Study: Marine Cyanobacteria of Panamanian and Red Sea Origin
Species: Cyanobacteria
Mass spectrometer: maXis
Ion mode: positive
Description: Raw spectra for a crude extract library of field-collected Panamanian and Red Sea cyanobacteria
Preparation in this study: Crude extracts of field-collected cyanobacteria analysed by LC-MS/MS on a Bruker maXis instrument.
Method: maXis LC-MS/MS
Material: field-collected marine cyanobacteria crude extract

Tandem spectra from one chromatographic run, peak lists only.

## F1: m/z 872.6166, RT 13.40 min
- s over 30%: 591.262, 595.257, 869.554, 870.576, 872.619
- m 10 to 30%: 305.102, 323.113, 362.156, 420.206, 592.261, 596.253, 815.555, 870.595
- w up to 10%: 118.087, 122.096, 136.117, 236.170, 259.098, 287.081, 314.138, 324.120, 379.174, 489.270, 509.318, 532.225, 535.232, 549.258, 593.273, 594.246, 704.438, 704.512, 758.473, 763.454, 816.583, 844.607, 868.546

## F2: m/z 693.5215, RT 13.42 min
- s over 30%: 693.526
- m 10 to 30%: 411.268, 691.456
- w up to 10%: 352.284, 446.392, 458.376, 460.416, 690.516

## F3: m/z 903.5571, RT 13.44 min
- s over 30%: 520.247, 606.284, 903.560
- m 10 to 30%: 146.117, 461.226, 492.251, 493.253, 515.238, 519.239, 521.249, 533.259, 548.286, 575.265, 593.283, 607.279, 636.289, 637.301, 703.348, 826.536, 885.542, 886.554, 901.542
- w up to 10%: 450.212, 460.220, 503.239, 505.225, 506.223, 532.236, 547.269, 550.246, 595.272, 597.260, 605.275, 611.292, 661.305, 900.558

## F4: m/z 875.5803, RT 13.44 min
- s over 30%: 872.617, 873.621, 875.582
- m 10 to 30%: 122.093, 259.098, 305.100, 323.110, 703.441, 815.575, 816.565, 873.558
- w up to 10%: 213.097, 260.095, 270.150, 277.110, 287.086, 324.121, 332.163, 362.159, 374.191, 402.203, 420.201, 445.254, 534.281, 594.243, 594.278, 595.254, 700.476, 704.442, 760.500, 761.510, 763.451, 812.602, 813.597, 871.563, 872.757

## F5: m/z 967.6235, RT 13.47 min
- s over 30%: 967.629
- m 10 to 30%: 685.373
- w up to 10%: 118.084, 122.095, 146.116, 217.113, 321.129, 331.121, 351.130, 354.174, 418.187, 419.190, 628.402, 686.230, 686.374, 687.382, 688.381, 738.488, 798.536, 805.580, 848.530, 906.667, 910.637, 911.660, 964.588, 965.611

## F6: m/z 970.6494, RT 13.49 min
- s over 30%: 967.634, 968.632, 970.659
- m 10 to 30%: 122.096, 372.179, 418.187, 685.366, 910.638
- w up to 10%: 118.126, 123.100, 135.123, 146.116, 208.816, 305.089, 308.179, 344.189, 354.169, 356.189, 373.184, 374.170, 390.197, 400.181, 419.188, 420.192, 436.192, 474.247, 605.382, 686.387, 715.430, 798.518, 799.518, 858.536, 859.539, 911.647, 912.645, 913.657

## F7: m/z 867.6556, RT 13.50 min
- s over 30%: 288.161, 290.181, 305.098, 323.112, 362.163, 397.192, 760.502, 865.654
- m 10 to 30%: 146.115, 181.052, 259.097, 277.098, 287.099, 298.143, 307.081, 316.154, 334.166, 344.148, 361.144, 380.171, 437.238, 487.434, 509.310, 533.259, 593.276, 621.445, 681.448, 700.476, 761.524, 793.580, 794.594, 801.287, 810.580, 812.605, 864.594, 867.648

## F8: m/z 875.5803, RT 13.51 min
- s over 30%: 323.113, 875.588
- m 10 to 30%: 277.107, 305.103, 815.563, 872.621, 873.625
- w up to 10%: 122.096, 231.101, 241.084, 243.101, 259.096, 261.112, 278.110, 287.092, 306.106, 324.114, 325.121, 341.123, 362.157, 363.162, 379.175, 643.412, 644.431, 700.476, 703.435, 704.444, 755.551, 756.553, 760.496, 763.469, 812.608, 813.606, 816.560, 817.578, 871.612

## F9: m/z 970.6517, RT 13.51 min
- s over 30%: 967.632, 968.635, 970.657
- m 10 to 30%: 418.185, 910.639
- w up to 10%: 122.095, 146.119, 147.123, 261.122, 263.095, 308.160, 317.173, 323.105, 326.174, 344.185, 354.165, 356.188, 372.180, 382.163, 390.190, 400.177, 401.176, 419.188, 437.212, 685.363, 686.372, 723.102, 798.508, 801.526, 850.615, 851.623, 858.520, 911.637, 912.647, 966.597, 968.733

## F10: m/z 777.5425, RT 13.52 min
- s over 30%: 775.537, 777.549
- m 10 to 30%: 221.087, 249.075, 265.073, 267.088, 665.415
- w up to 10%: 191.824, 193.093, 195.101, 239.096, 268.076, 285.102, 318.126, 477.220, 491.261, 495.310, 497.300, 498.310, 516.384, 603.378, 605.406, 663.414, 666.434, 715.493, 752.657, 774.417, 774.594, 775.439

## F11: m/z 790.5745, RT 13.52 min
- s over 30%: 790.578
- m 10 to 30%: 277.103, 548.382, 678.451
- w up to 10%: 146.111, 189.117, 235.168, 279.089, 287.089, 323.115, 324.127, 325.212, 348.179, 376.179, 392.209, 408.209, 467.317, 472.361, 492.291, 496.361, 498.386, 505.278, 530.439, 548.338, 549.386, 566.354, 618.415, 674.454, 677.418, 679.408, 679.473, 786.580, 787.057, 787.605, 788.606, 789.034

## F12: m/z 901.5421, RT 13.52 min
- s over 30%: 520.248, 593.276, 626.272, 627.280, 901.548
- m 10 to 30%: 146.118, 492.246, 519.240, 521.253, 533.251, 567.265, 568.261, 591.252, 592.265, 594.283, 607.233, 607.268, 625.265, 628.286, 795.593, 869.523
- w up to 10%: 460.226, 461.224, 505.222, 534.266, 549.289, 595.259, 609.271, 757.499, 787.443, 814.505, 868.532, 870.505, 886.529, 898.639, 899.638

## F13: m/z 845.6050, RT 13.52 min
- s over 30%: 845.611
- m 10 to 30%: 279.089, 362.161, 842.659, 843.619
- w up to 10%: 117.093, 157.121, 233.085, 243.174, 297.091, 360.149, 363.159, 380.174, 390.265, 434.222, 436.233, 447.149, 561.341, 565.232, 566.261, 621.357, 730.540, 731.527, 733.484, 734.484, 777.541, 783.594, 784.605, 785.589, 832.526, 841.610

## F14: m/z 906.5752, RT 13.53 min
- s over 30%: 567.260, 626.273, 627.281, 628.284, 902.550, 903.607, 904.621, 906.578
- m 10 to 30%: 146.118, 460.219, 461.237, 520.240, 535.250, 549.273, 568.268, 593.269, 594.269, 629.285, 791.495, 816.536, 904.551
- w up to 10%: 464.208, 503.264, 516.266, 517.238, 522.259, 534.258, 548.273, 595.230, 595.289, 596.260, 607.263, 631.262, 661.325, 713.863, 758.416

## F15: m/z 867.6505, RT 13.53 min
- s over 30%: 207.067, 259.097, 281.141, 305.099, 323.113, 344.155, 360.142, 362.159, 378.150, 431.217, 509.308, 517.369, 594.313, 617.393, 621.441, 701.492, 812.596, 813.612, 864.686, 865.642, 867.645
- m 10 to 30%: 176.061, 213.098, 290.175, 306.104, 332.154, 333.181, 379.173, 533.248, 534.118, 535.271, 592.279, 682.477, 794.580, 810.578, 865.513

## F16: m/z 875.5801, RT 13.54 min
- s over 30%: 323.112, 872.622, 873.620, 875.584
- m 10 to 30%: 277.107, 305.102, 324.114, 815.558, 816.563
- w up to 10%: 213.090, 215.104, 231.100, 241.086, 243.103, 259.097, 261.111, 279.120, 287.089, 288.095, 295.112, 306.106, 325.125, 362.161, 363.162, 379.171, 380.177, 700.476, 701.465, 703.433, 755.541, 760.495, 761.495, 763.462, 812.598, 813.603, 817.566

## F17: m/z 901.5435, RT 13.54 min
- s over 30%: 593.273, 901.544
- m 10 to 30%: 519.237, 520.247, 521.248, 533.251, 548.276, 567.260, 592.269, 594.275, 626.265, 627.279, 869.512
- w up to 10%: 460.226, 461.225, 492.247, 493.255, 494.261, 522.244, 531.242, 534.256, 549.276, 559.223, 568.256, 591.273, 595.281, 596.283, 628.286, 629.303, 673.333, 688.358, 757.424, 866.521, 867.533, 870.527, 871.524

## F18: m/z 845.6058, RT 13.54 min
- s over 30%: 845.608
- m 10 to 30%: 785.591, 843.598, 843.622
- w up to 10%: 175.130, 207.104, 217.076, 233.077, 235.091, 243.146, 251.093, 270.148, 279.085, 288.163, 297.087, 310.133, 344.143, 362.165, 454.241, 499.396, 533.241, 564.284, 565.275, 673.453, 733.484, 734.485, 734.534, 777.545, 786.594, 788.587, 842.227, 842.634

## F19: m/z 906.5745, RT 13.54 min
- s over 30%: 567.260, 594.274, 626.270, 627.279, 628.279, 902.547, 903.551, 903.606, 904.619, 906.580
- m 10 to 30%: 146.119, 520.242, 533.248, 534.258, 548.277, 568.269, 593.271, 595.270, 625.255, 629.279, 870.520, 904.555
- w up to 10%: 519.240, 521.241, 522.242, 522.274, 535.250, 537.223, 549.275, 569.263, 592.264, 604.338, 607.255, 759.422, 884.538, 902.677

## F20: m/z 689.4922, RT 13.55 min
- s over 30%: 465.241, 577.366, 687.520, 689.493
- m 10 to 30%: 466.258, 578.375, 685.552, 686.542
- w up to 10%: 231.195, 253.104, 297.131, 403.248, 464.391, 521.313, 577.310, 601.847, 686.370, 686.607, 687.454

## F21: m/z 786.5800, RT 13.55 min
- s over 30%: 677.417, 784.569, 786.579
- m 10 to 30%: 122.095, 207.104, 235.095, 279.083, 280.092, 297.093, 334.208, 348.175, 378.152, 505.277, 547.279, 565.299, 618.392, 672.436, 678.438, 729.539, 733.485
- w up to 10%: 178.122, 179.133, 189.088, 205.081, 235.168, 353.157, 375.940, 414.770, 566.315, 618.432, 674.454, 675.461, 677.357, 679.465, 731.520, 783.076

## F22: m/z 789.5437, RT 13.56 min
- s over 30%: 789.549
- m 10 to 30%: 279.087, 677.421, 678.439, 786.580, 787.587
- w up to 10%: 122.095, 189.093, 207.101, 235.098, 236.101, 251.097, 280.086, 297.095, 305.197, 323.106, 353.157, 362.239, 376.176, 465.240, 505.279, 518.357, 548.300, 548.394, 549.388, 558.475, 565.294, 617.406, 618.405, 673.455, 674.458, 675.461, 679.444, 729.525, 730.520, 731.531

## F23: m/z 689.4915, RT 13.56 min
- s over 30%: 689.497
- m 10 to 30%: 465.247, 577.371, 578.368, 687.525
- w up to 10%: 103.953, 353.121, 421.255, 427.261, 447.232, 466.244, 466.714, 467.261, 522.310, 579.379, 580.378, 685.517, 685.550, 686.368, 686.441, 686.531, 686.547, 687.459, 687.589

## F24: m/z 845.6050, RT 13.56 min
- s over 30%: 845.612
- m 10 to 30%: 279.087, 297.100, 673.459, 785.590, 786.591, 842.645, 843.585
- w up to 10%: 183.064, 187.078, 207.101, 217.083, 233.077, 235.096, 236.142, 251.094, 261.078, 280.085, 281.197, 290.180, 305.152, 323.165, 362.156, 436.241, 533.250, 564.268, 565.255, 593.267, 674.478, 733.486, 734.498, 736.533, 789.607, 841.571, 843.604, 843.722

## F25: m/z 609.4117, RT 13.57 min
- s over 30%: 609.414
- w up to 10%: 314.263, 606.423, 607.403, 607.462, 607.515

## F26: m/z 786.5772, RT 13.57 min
- s over 30%: 279.089, 677.422, 784.568, 786.585
- m 10 to 30%: 236.098, 280.088, 403.288, 505.280, 548.389, 617.401, 674.457, 675.461, 678.432
- w up to 10%: 122.093, 207.101, 208.104, 221.096, 239.060, 252.175, 261.063, 262.187, 279.190, 297.094, 305.212, 353.162, 447.285, 450.209, 453.178, 549.393, 565.308, 618.413, 651.478, 673.449, 730.525, 731.547, 769.608

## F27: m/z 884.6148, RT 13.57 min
- s over 30%: 591.261, 609.271, 884.624
- m 10 to 30%: 374.153, 531.237, 549.250, 550.252, 559.230, 592.261, 593.268, 608.264, 610.279
- w up to 10%: 118.122, 122.096, 132.100, 459.221, 503.248, 504.248, 516.262, 532.238, 533.248, 535.254, 536.235, 542.239, 548.240, 555.379, 560.242, 575.268, 590.257, 713.508, 824.605, 869.556, 870.559, 881.577, 881.665, 882.628

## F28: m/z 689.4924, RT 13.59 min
- s over 30%: 689.497
- m 10 to 30%: 465.251, 577.372
- w up to 10%: 207.097, 353.117, 448.432, 466.246, 467.242, 533.372, 577.455, 578.372, 579.369, 579.402, 685.527, 685.656, 686.381, 686.546, 687.470, 687.541

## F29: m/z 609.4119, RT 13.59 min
- s over 30%: 609.418
- w up to 10%: 125.058, 213.059, 296.259, 371.287

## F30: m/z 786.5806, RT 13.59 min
- s over 30%: 279.087, 677.423, 786.586
- m 10 to 30%: 189.092, 235.097, 297.098, 353.157, 565.296, 617.404, 674.462, 678.434, 729.529, 730.529, 784.570
- w up to 10%: 178.097, 207.104, 208.108, 217.083, 233.078, 251.092, 261.074, 280.090, 347.222, 354.172, 393.156, 505.283, 506.282, 547.290, 548.394, 562.334, 566.298, 595.414, 618.412, 672.441, 673.449, 675.458

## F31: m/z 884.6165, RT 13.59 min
- s over 30%: 591.262, 592.264, 884.623
- m 10 to 30%: 122.096, 374.162, 531.234, 549.249, 559.238, 608.266, 609.271, 610.269, 772.500, 824.598
- w up to 10%: 301.153, 302.182, 328.156, 329.150, 346.164, 392.165, 418.195, 489.255, 513.233, 532.242, 541.228, 548.236, 550.243, 560.240, 590.253, 591.521, 593.267, 594.261, 602.371, 712.469, 869.547, 870.566, 882.677

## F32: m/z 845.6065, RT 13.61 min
- s over 30%: 843.605, 845.609
- m 10 to 30%: 279.086, 305.149, 673.472, 733.489, 762.600, 783.581, 785.588, 786.604
- w up to 10%: 207.105, 216.079, 233.078, 261.077, 280.089, 297.099, 298.100, 323.172, 353.158, 503.254, 533.247, 560.333, 564.272, 565.270, 603.381, 621.346, 627.483, 650.509, 671.466, 672.460, 734.488, 761.597, 784.585, 787.596, 842.641, 844.065

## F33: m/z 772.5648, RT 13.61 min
- s over 30%: 335.219, 391.282, 772.570
- m 10 to 30%: 194.133, 207.133, 280.097, 336.229, 391.330, 392.280, 519.365, 554.397, 769.596, 770.611
- w up to 10%: 165.050, 165.091, 179.102, 233.083, 235.091, 238.075, 255.064, 265.141, 267.161, 279.156, 293.174, 294.138, 298.106, 312.141, 322.207, 349.241, 353.157, 466.283, 520.382, 660.427, 711.590, 753.598, 768.599

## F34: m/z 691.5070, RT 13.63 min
- s over 30%: 689.498, 691.511
- m 10 to 30%: 579.388
- w up to 10%: 123.118, 162.109, 207.098, 242.068, 352.278, 356.146, 380.323, 391.173, 447.208, 458.371, 465.247, 466.242, 467.261, 468.264, 469.265, 505.306, 521.325, 523.328, 577.370, 577.495, 578.373, 580.386, 581.382, 605.418, 615.412, 635.447, 687.549, 689.031

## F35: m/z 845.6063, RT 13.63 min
- s over 30%: 279.087, 843.608, 845.614
- m 10 to 30%: 297.094, 533.258, 565.269, 649.477, 761.599, 783.584, 784.570, 785.584, 786.600, 842.648
- w up to 10%: 207.110, 233.077, 235.098, 261.075, 280.091, 305.150, 306.154, 307.162, 334.183, 345.208, 403.277, 417.275, 497.337, 534.266, 563.935, 595.410, 621.355, 673.476, 731.486, 733.478, 735.495, 762.613, 841.671

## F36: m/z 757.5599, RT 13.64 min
- s over 30%: 757.568
- m 10 to 30%: 431.255, 515.373, 645.447, 754.622
- w up to 10%: 236.150, 264.279, 320.110, 331.203, 432.245, 471.337, 500.396, 501.392, 517.382, 544.378, 646.450, 673.526, 712.380, 753.584, 753.643, 754.521, 755.418, 755.580, 755.678

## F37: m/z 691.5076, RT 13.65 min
- s over 30%: 689.500, 691.514
- m 10 to 30%: 577.368, 579.389
- w up to 10%: 144.102, 188.058, 232.795, 263.234, 294.174, 299.086, 308.165, 337.131, 352.291, 353.111, 355.138, 403.251, 449.253, 460.400, 465.246, 466.248, 467.259, 468.263, 505.319, 523.329, 577.490, 578.378, 579.527, 580.387, 580.484, 635.452, 688.518, 689.610

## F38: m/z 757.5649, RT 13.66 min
- s over 30%: 757.571
- m 10 to 30%: 431.251, 432.238, 645.451
- w up to 10%: 105.899, 123.096, 207.141, 223.170, 236.153, 319.126, 370.240, 433.241, 489.391, 503.372, 515.302, 515.368, 515.412, 516.380, 533.320, 543.376, 646.445, 753.573, 753.641, 754.615, 754.660, 754.742, 755.541, 755.624

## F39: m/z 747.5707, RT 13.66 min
- s over 30%: 709.385, 745.553, 747.576
- m 10 to 30%: 236.147, 311.315, 323.290, 408.349, 469.314, 470.379, 472.361, 488.396, 523.325, 676.586, 710.389, 711.388, 744.541, 744.581, 744.638
- w up to 10%: 635.454

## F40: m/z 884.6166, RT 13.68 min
- s over 30%: 884.623
- m 10 to 30%: 374.160, 824.599
- w up to 10%: 118.124, 122.095, 145.063, 146.116, 300.160, 302.176, 318.174, 328.153, 330.171, 346.164, 356.148, 375.163, 376.172, 392.167, 400.241, 448.229, 533.260, 534.248, 559.236, 591.254, 593.275, 594.274, 609.274, 712.474, 713.475, 768.533, 772.497, 773.493, 825.603, 826.600, 827.545, 828.546, 880.643
